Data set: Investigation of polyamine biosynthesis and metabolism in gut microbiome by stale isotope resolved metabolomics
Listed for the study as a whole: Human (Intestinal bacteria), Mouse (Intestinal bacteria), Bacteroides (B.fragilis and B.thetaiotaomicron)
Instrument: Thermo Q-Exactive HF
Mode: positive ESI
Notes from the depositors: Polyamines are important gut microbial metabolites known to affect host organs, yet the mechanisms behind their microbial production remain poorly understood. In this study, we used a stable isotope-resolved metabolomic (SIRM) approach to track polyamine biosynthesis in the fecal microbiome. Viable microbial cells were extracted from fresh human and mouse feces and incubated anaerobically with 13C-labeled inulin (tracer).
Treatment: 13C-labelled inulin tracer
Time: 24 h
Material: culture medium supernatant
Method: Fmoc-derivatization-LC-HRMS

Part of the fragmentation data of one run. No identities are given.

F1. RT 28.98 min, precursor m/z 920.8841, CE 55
<mz_values>74.156 116.251 116.420 129.173 240.544 252.626 758.734 846.989</mz_values>
<intensity_values>83 85 100 74 93 90 90 91</intensity_values>

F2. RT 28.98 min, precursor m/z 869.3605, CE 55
<mz_values>66.502 89.315 93.420 111.411 138.220 438.383</mz_values>
<intensity_values>68 77 77 91 84 100</intensity_values>

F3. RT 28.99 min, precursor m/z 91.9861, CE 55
<mz_values>56.861 74.429 75.319 83.076 89.032</mz_values>
<intensity_values>76 86 82 79 100</intensity_values>

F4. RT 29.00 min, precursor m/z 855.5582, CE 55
<mz_values>194.143 197.999 226.916 598.880 656.742 830.202</mz_values>
<intensity_values>79 76 70 100 79 83</intensity_values>

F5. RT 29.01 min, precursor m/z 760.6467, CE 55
<mz_values>61.871 71.978 75.646 101.388 220.596 392.749 741.509</mz_values>
<intensity_values>65 64 66 68 87 84 100</intensity_values>

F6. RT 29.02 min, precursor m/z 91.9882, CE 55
<mz_values>60.132 61.588 63.130 65.208 87.688</mz_values>
<intensity_values>92 100 79 92 92</intensity_values>

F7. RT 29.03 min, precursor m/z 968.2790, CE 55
<mz_values>72.959 118.913 225.050 341.734 517.677</mz_values>
<intensity_values>94 98 89 95 100</intensity_values>

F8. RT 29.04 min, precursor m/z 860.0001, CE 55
<mz_values>69.903 263.323 573.581 633.915</mz_values>
<intensity_values>91 92 100 88</intensity_values>

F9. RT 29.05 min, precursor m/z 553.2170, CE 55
<mz_values>50.964 55.001 506.228 540.131</mz_values>
<intensity_values>73 82 100 98</intensity_values>

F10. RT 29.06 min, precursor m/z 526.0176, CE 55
<mz_values>75.100 84.063 113.012 180.140 279.762 327.063 422.323</mz_values>
<intensity_values>77 74 86 83 100 92 96</intensity_values>

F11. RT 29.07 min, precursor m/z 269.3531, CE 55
<mz_values>60.331 61.118 62.387 65.452 83.933 90.664</mz_values>
<intensity_values>96 100 89 85 88 92</intensity_values>

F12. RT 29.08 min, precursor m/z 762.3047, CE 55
<mz_values>139.005 164.880 239.019 275.011 563.774 726.796</mz_values>
<intensity_values>95 84 79 83 96 100</intensity_values>
